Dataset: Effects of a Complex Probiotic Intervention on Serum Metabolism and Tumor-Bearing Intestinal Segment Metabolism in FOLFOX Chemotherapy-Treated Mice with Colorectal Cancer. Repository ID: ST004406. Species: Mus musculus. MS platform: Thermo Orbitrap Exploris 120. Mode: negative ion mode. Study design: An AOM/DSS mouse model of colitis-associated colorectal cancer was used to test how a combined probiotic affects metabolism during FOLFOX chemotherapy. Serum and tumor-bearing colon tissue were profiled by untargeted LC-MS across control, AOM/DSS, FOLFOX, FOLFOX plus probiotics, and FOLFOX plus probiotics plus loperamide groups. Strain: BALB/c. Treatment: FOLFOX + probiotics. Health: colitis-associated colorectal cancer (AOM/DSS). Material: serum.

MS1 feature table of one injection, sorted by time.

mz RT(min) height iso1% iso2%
84.723 0.64 9.3e5 - -
82.504 0.64 8.5e5 - -
226.144 0.64 8.1e5 - -
142.060 0.64 8.0e5 - -
500.285 0.64 7.4e5 - -
296.006 0.64 7.1e5 - -
90.950 0.64 6.3e5 - -
228.159 0.64 6.1e5 - -
389.268 0.64 5.9e5 - -
254.175 0.64 5.8e5 - -
828.580 0.64 5.3e5 - -
809.621 0.64 5.2e5 - -
521.418 0.64 4.6e5 - -
696.492 0.64 4.5e5 - -
82.056 0.64 4.4e5 - -
80.727 0.64 4.2e5 - -
84.834 0.64 4.1e5 - -
149.045 0.64 4.0e5 - -
295.153 0.64 3.9e5 - -
201.112 0.64 3.8e5 - -
482.117 0.64 3.3e5 - -
549.450 0.64 3.3e5 - -
520.244 0.64 2.7e5 - -
796.582 0.64 2.5e5 - -
449.361 0.64 2.5e5 - -
860.557 0.65 2.0e6 37 -
899.567 0.65 2.0e6 60 -
266.138 0.65 2.0e6 - -
883.530 0.65 1.8e6 41 -
179.034 0.65 1.8e6 - -
127.998 0.65 1.7e6 - -
253.216 0.65 1.6e6 - -
199.133 0.65 1.4e6 - -
75.008 0.65 1.4e6 - -
71.013 0.65 1.3e6 - -
201.148 0.65 1.3e6 - -
559.301 0.65 1.2e6 26 -
503.263 0.65 1.2e6 37 -
211.096 0.65 1.2e6 - -
512.266 0.65 1.1e6 36 -
218.029 0.65 1.1e6 - -
285.206 0.65 9.5e5 - -
309.278 0.65 9.1e5 - -
178.032 0.65 8.8e5 - -
79.957 0.65 8.7e5 - -
151.039 0.65 8.5e5 - -
351.217 0.65 8.2e5 - -
862.571 0.65 8.1e5 - -
271.190 0.65 7.9e5 - -
885.544 0.65 6.8e5 55 -
131.034 0.65 6.7e5 - -
76.970 0.65 6.2e5 - -
770.566 0.65 6.0e5 76 -
269.247 0.65 6.0e5 - -
287.221 0.65 5.9e5 - -
936.594 0.65 5.2e5 - -
183.102 0.65 4.9e5 - -
479.262 0.65 4.8e5 - -
145.050 0.65 4.8e5 - -
241.216 0.65 4.7e5 - -
834.579 0.65 4.7e5 - -
250.144 0.65 4.7e5 - -
304.131 0.65 4.6e5 - -
211.133 0.65 4.3e5 - -
143.901 0.65 4.3e5 - -
490.708 0.65 4.1e5 - -
591.460 0.65 4.0e5 - -
124.971 0.65 3.8e5 - -
431.208 0.65 3.8e5 - -
874.575 0.65 3.6e5 78 -
297.242 0.65 3.6e5 - -
325.183 0.65 3.5e5 - -
461.325 0.65 3.5e5 - -
166.050 0.65 3.5e5 - -
537.317 0.65 3.5e5 - -
379.249 0.65 3.4e5 - -
98.024 0.65 3.3e5 - -
311.167 0.65 3.2e5 - -
465.356 0.65 3.1e5 - -
833.564 0.65 3.1e5 - -
311.294 0.65 3.0e5 - -
147.044 0.65 2.8e5 - -
335.077 0.65 2.5e5 - -
327.231 0.66 1.4e6 - -
557.286 0.66 1.2e6 - -
455.263 0.66 1.0e6 - -
377.232 0.66 8.5e5 - -
465.302 0.66 8.1e5 - -
297.169 0.66 8.0e5 - -
237.112 0.66 7.9e5 - -
140.986 0.66 7.2e5 - -
127.947 0.66 5.9e5 - -
759.563 0.66 5.1e5 - -
125.046 0.66 4.7e5 - -
449.325 0.66 4.4e5 - -
162.055 0.66 4.3e5 - -
147.011 0.66 4.0e5 - -
795.549 0.66 3.7e5 - -
789.608 0.66 3.6e5 - -
832.564 0.66 3.5e5 - -
130.087 0.66 3.4e5 - -
249.024 0.66 3.1e5 - -
83.013 0.66 2.5e5 - -
189.112 0.66 2.3e5 - -
898.575 0.67 2.0e6 - -
101.060 0.67 1.7e6 - -
268.154 0.67 1.4e6 - -
914.548 0.67 9.6e5 49 -
125.060 0.67 9.5e5 - -
119.016 0.67 9.4e5 - -
85.029 0.67 8.3e5 - -
942.579 0.67 8.2e5 - -
112.987 0.67 7.7e5 - -
213.148 0.67 7.0e5 - -
930.566 0.67 6.8e5 63 -
269.991 0.67 6.1e5 - -
916.566 0.67 4.9e5 - -
256.076 0.67 4.8e5 - -
535.302 0.67 4.7e5 - -
251.095 0.67 4.6e5 - -
222.112 0.67 4.3e5 - -
633.859 0.67 4.3e5 - -
335.150 0.67 4.3e5 - -
335.221 0.67 4.0e5 - -
199.169 0.67 3.2e5 - -
747.560 0.67 2.8e5 - -
300.038 0.67 2.3e5 - -
172.957 0.68 2.0e6 - -
225.112 0.68 2.0e6 - -
986.637 0.68 1.7e6 42 -
157.086 0.68 1.3e6 - -
290.061 0.68 1.2e6 - -
331.076 0.68 1.2e6 - -
1012.655 0.68 1.1e6 68 -
103.003 0.68 1.1e6 - -
369.299 0.68 1.1e6 - -
483.305 0.68 1.0e6 - -
401.082 0.68 9.3e5 - -
155.001 0.68 9.0e5 - -
926.606 0.68 8.2e5 57 -
455.140 0.68 7.0e5 - -
184.060 0.68 6.5e5 - -
511.337 0.68 5.9e5 - -
507.305 0.68 4.9e5 - -
229.143 0.68 4.6e5 - -
857.514 0.68 4.3e5 - -
365.009 0.68 3.8e5 - -
431.263 0.68 3.5e5 - -
763.555 0.68 3.5e5 67 -
121.971 0.68 3.4e5 - -
259.190 0.68 3.4e5 - -
411.321 0.68 3.2e5 - -
153.963 0.68 3.2e5 - -
871.684 0.68 3.0e5 - -
866.545 0.68 2.6e5 - -
206.012 0.69 1.4e6 - -
265.040 0.69 6.7e5 - -
387.176 0.69 6.3e5 - -
309.069 0.69 5.7e5 - -
888.589 0.69 4.2e5 63 56
533.286 0.69 4.1e5 - -
270.975 0.69 3.8e5 - -
409.305 0.69 3.8e5 - -
363.072 0.69 3.7e5 - -
199.096 0.69 3.0e5 - -
901.593 0.69 2.8e5 - -
327.216 0.69 2.3e5 - -
95.980 0.69 2.2e5 - -
147.029 0.70 1.1e6 - -
232.923 0.70 8.5e5 - -
511.302 0.70 6.8e5 31 -
367.283 0.70 5.2e5 - -
277.019 0.70 1.9e5 - -
439.232 0.71 1.0e6 20 -
91.055 0.71 4.9e5 - -
778.531 0.71 3.9e5 56 -
751.439 0.71 3.7e5 - -
151.060 0.71 3.4e5 - -
901.543 0.71 2.7e5 - -
135.044 0.71 2.1e5 - -
295.029 0.71 1.4e5 - -
102.019 0.73 1.7e6 - -
441.248 0.73 3.0e5 - -
118.014 0.73 2.0e5 - -
950.605 0.73 1.7e5 - -
315.082 0.74 1.6e6 - -
180.033 0.74 6.4e5 - -
140.009 0.74 3.8e5 - -
249.061 0.74 3.1e5 - -
294.045 0.74 2.8e5 - -
459.167 0.74 2.2e5 - -
168.040 0.75 5.4e5 - -
355.284 0.75 3.4e5 - -
926.566 0.75 2.4e5 - -
268.029 0.75 1.3e5 - -
183.015 0.75 1.2e5 - -
870.576 0.76 6.6e5 70 -
954.560 0.76 4.7e5 61 -
790.577 0.76 3.9e5 - -
869.561 0.76 3.9e5 - -
